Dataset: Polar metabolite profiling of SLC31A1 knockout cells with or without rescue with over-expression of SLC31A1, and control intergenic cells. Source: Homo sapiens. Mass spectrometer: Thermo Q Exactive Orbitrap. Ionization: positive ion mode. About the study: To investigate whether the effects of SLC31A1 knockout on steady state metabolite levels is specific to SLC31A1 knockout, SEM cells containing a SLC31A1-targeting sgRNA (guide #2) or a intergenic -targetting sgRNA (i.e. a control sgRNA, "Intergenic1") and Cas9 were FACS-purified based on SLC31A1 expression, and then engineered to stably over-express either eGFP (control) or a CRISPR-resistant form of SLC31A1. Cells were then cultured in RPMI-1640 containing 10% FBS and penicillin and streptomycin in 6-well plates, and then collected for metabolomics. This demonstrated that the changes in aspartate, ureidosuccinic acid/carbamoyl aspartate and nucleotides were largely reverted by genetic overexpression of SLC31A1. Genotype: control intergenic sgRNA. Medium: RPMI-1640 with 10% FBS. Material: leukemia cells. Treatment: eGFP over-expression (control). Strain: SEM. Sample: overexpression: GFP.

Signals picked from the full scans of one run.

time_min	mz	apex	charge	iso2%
9.71	89.107	7.8e5	-	-
9.71	363.188	7.2e5	-	-
9.71	184.143	7.2e5	-	-
9.71	425.045	6.8e5	-	-
9.71	760.585	6.7e5	-	-
9.71	391.194	5.2e5	-	-
9.71	75.100	4.1e5	-	-
9.71	250.051	4.0e5	-	-
9.71	237.196	3.5e5	-	-
9.71	788.615	3.4e5	-	-
9.74	247.140	1.8e6	-	-
9.74	238.045	1.1e6	-	-
9.74	199.144	8.7e5	-	-
9.74	86.096	7.4e5	-	-
9.76	161.128	2.0e6	-	-
9.76	110.057	1.3e6	-	-
9.79	399.130	2.3e6	-	-
9.79	582.211	1.7e6	-	-
9.79	538.134	9.5e5	-	-
9.79	284.032	5.8e5	-	-
9.82	86.096	2.3e6	-	-
9.82	148.054	2.2e6	-	-
9.82	399.075	1.1e6	-	-
9.82	107.053	6.2e5	-	-
9.84	184.091	2.2e6	-	-
9.84	184.053	1.6e6	-	-
9.84	184.050	1.6e6	-	-
9.84	166.026	1.5e6	-	-
9.84	183.801	1.1e6	-	-
9.84	198.053	1.0e6	-	-
9.84	537.042	9.9e5	-	-
9.84	288.047	8.1e5	-	-
9.84	80.973	7.7e5	-	-
9.87	366.024	2.0e6	-	-
9.87	184.346	1.3e6	-	-
9.87	131.034	1.0e6	-	-
9.87	91.784	5.4e5	-	-
9.90	149.057	1.8e6	-	-
9.90	184.029	9.9e5	-	-
9.90	148.108	8.5e5	-	-
9.90	184.037	8.1e5	-	-
9.90	71.073	7.1e5	-	-
9.90	365.028	6.0e5	-	-
9.92	148.065	1.7e6	-	-
9.92	136.064	6.9e5	-	-
9.92	91.735	5.4e5	-	-
9.95	184.101	2.0e6	-	-
9.95	220.081	1.6e6	-	-
9.95	184.043	1.4e6	-	-
9.95	184.109	1.3e6	-	-
9.95	140.011	1.2e6	-	-
9.95	149.067	7.7e5	-	-
9.98	184.047	2.1e6	-	-
10.00	115.095	7.7e5	-	-
10.00	184.104	7.6e5	-	-
10.00	516.153	6.4e5	-	-
10.00	355.068	5.2e5	-	-
10.03	159.076	2.0e6	-	-
10.03	184.097	9.3e5	-	-
10.03	400.148	5.9e5	-	-
10.06	710.117	1.3e6	-	-
10.06	505.030	1.0e6	-	-
10.06	405.198	7.0e5	-	-
10.06	602.028	7.0e5	-	-
10.06	122.071	4.1e5	-	-
10.06	398.082	3.7e5	-	-
10.06	359.156	3.2e5	-	-
10.08	104.071	2.3e6	-	-
10.08	162.076	1.7e6	-	-
10.08	139.055	1.3e6	-	-
10.08	144.065	7.5e5	-	-
10.08	543.026	7.0e5	-	-
10.08	376.027	6.4e5	-	-
10.08	378.069	4.8e5	-	-
10.08	530.054	4.2e5	-	-
10.08	118.050	3.9e5	-	-
10.08	788.616	3.7e5	-	-
10.08	475.096	3.5e5	-	-
10.08	549.033	3.1e5	-	-
10.08	786.601	2.6e5	1	-
10.11	173.021	1.9e6	-	-
10.11	102.128	9.3e5	-	-
10.11	716.157	5.6e5	-	-
10.11	86.060	4.6e5	-	-
10.11	137.064	3.4e5	-	-
10.13	120.065	1.5e6	-	-
10.13	190.071	9.5e5	-	-
10.13	208.082	5.2e5	-	-
10.13	245.233	2.6e5	-	-
10.13	341.028	2.4e5	-	-
10.13	468.017	1.8e5	-	-
10.16	321.054	1.5e6	1	-
10.16	118.065	7.8e5	-	-
10.16	450.019	7.4e5	-	-
10.16	448.048	5.1e5	-	-
10.16	110.071	4.7e5	-	-
10.16	175.071	4.5e5	-	-
10.16	115.075	4.4e5	-	-
10.16	134.118	3.3e5	-	-
10.16	304.051	3.2e5	-	-
10.16	280.103	3.2e5	-	-
10.16	489.188	2.7e5	-	-
10.16	237.196	2.5e5	-	-
10.16	99.055	2.2e5	-	-
10.16	100.076	1.9e5	-	-
10.16	100.039	1.8e5	-	-
10.16	134.081	1.7e5	-	-
10.19	120.102	1.0e6	-	-
10.19	491.033	5.8e5	-	-
10.19	291.130	2.5e5	-	-
10.19	216.984	2.2e5	-	-
10.19	348.070	2.1e5	-	-
10.19	122.084	2.0e5	-	-
10.19	143.081	1.7e5	-	-
10.19	251.166	1.5e5	-	-
10.19	276.196	1.5e5	-	-
10.19	506.015	1.5e5	-	-
10.21	489.115	2.2e6	1	-
10.21	250.092	2.1e6	1	-
10.21	271.104	8.7e5	-	-
10.21	105.110	2.0e5	-	-
10.21	259.113	1.8e5	-	-
10.21	157.097	1.8e5	-	-
10.21	275.135	1.7e5	-	-
10.21	125.082	1.7e5	-	-
10.21	128.071	1.5e5	-	-
10.21	139.050	1.5e5	-	-
10.21	230.175	1.4e5	-	-
10.24	270.045	6.1e5	-	-
10.24	229.199	2.7e5	-	-
10.24	78.055	2.5e5	-	-
10.24	308.064	2.3e5	-	-
10.24	262.092	2.1e5	-	-
10.24	310.113	1.8e5	-	-
10.24	249.063	1.8e5	-	-
10.24	246.181	1.6e5	-	-
10.24	145.985	1.4e5	-	-
10.24	87.055	1.3e5	-	-
10.27	124.087	1.3e6	1	-
10.27	259.092	5.2e5	-	-
10.27	112.051	4.7e5	-	-
10.27	212.043	4.6e5	-	-
10.27	431.073	4.4e5	-	-
10.27	117.066	4.1e5	-	-
10.27	166.063	3.9e5	-	-
10.27	184.138	3.1e5	-	-
10.27	132.077	2.8e5	-	-
10.27	210.035	2.4e5	-	-
10.27	256.094	2.2e5	-	-
10.27	303.178	1.8e5	-	-
10.27	192.068	1.5e5	-	-
10.27	308.186	1.4e5	-	-
10.27	166.127	1.3e5	-	-
10.29	630.072	1.8e6	1	-
10.29	138.055	1.7e6	1	-
10.29	422.036	1.1e6	1	-
10.29	405.010	9.8e5	1	-
10.29	757.090	6.5e5	1	-
10.29	166.065	5.6e5	-	-
10.29	118.079	4.7e5	-	-
10.29	119.090	3.7e5	-	-
10.29	126.066	2.6e5	-	-
10.29	194.066	2.6e5	-	-
10.29	249.108	1.9e5	-	-
10.29	212.128	1.8e5	-	-
10.29	269.048	1.8e5	-	-
10.29	674.034	1.6e5	-	-
10.29	773.152	1.6e5	-	-
10.29	170.165	1.3e5	-	-
10.32	205.082	2.1e6	1	-
10.32	652.053	5.6e5	-	-
10.32	324.059	5.4e5	-	-
10.32	332.156	3.5e5	-	-
10.32	296.064	3.2e5	-	-
10.32	273.119	2.6e5	-	-
10.32	397.165	2.3e5	-	-
10.32	577.091	1.8e5	-	-
10.32	348.022	1.4e5	-	-
10.35	114.066	7.4e5	-	-
10.35	166.078	6.1e5	-	-
10.35	81.045	5.3e5	-	-
10.35	89.107	4.7e5	-	-
10.35	625.116	4.4e5	-	-
10.35	615.155	3.7e5	1	-
10.35	167.068	3.4e5	-	-
10.35	207.124	2.7e5	-	-
10.35	125.038	2.3e5	-	-
10.35	646.045	1.6e5	-	-
10.35	244.048	1.6e5	-	-
10.35	322.017	1.6e5	-	-
10.35	225.169	1.3e5	-	-
10.37	185.056	5.3e5	-	-
10.37	431.384	2.9e5	-	-
10.37	154.044	2.6e5	-	-
10.37	260.053	2.5e5	-	-
10.37	124.041	1.8e5	-	-
10.37	274.092	1.5e5	-	-
10.37	189.087	1.5e5	-	-
10.40	276.191	2.8e5	-	-
10.40	126.055	2.7e5	-	-
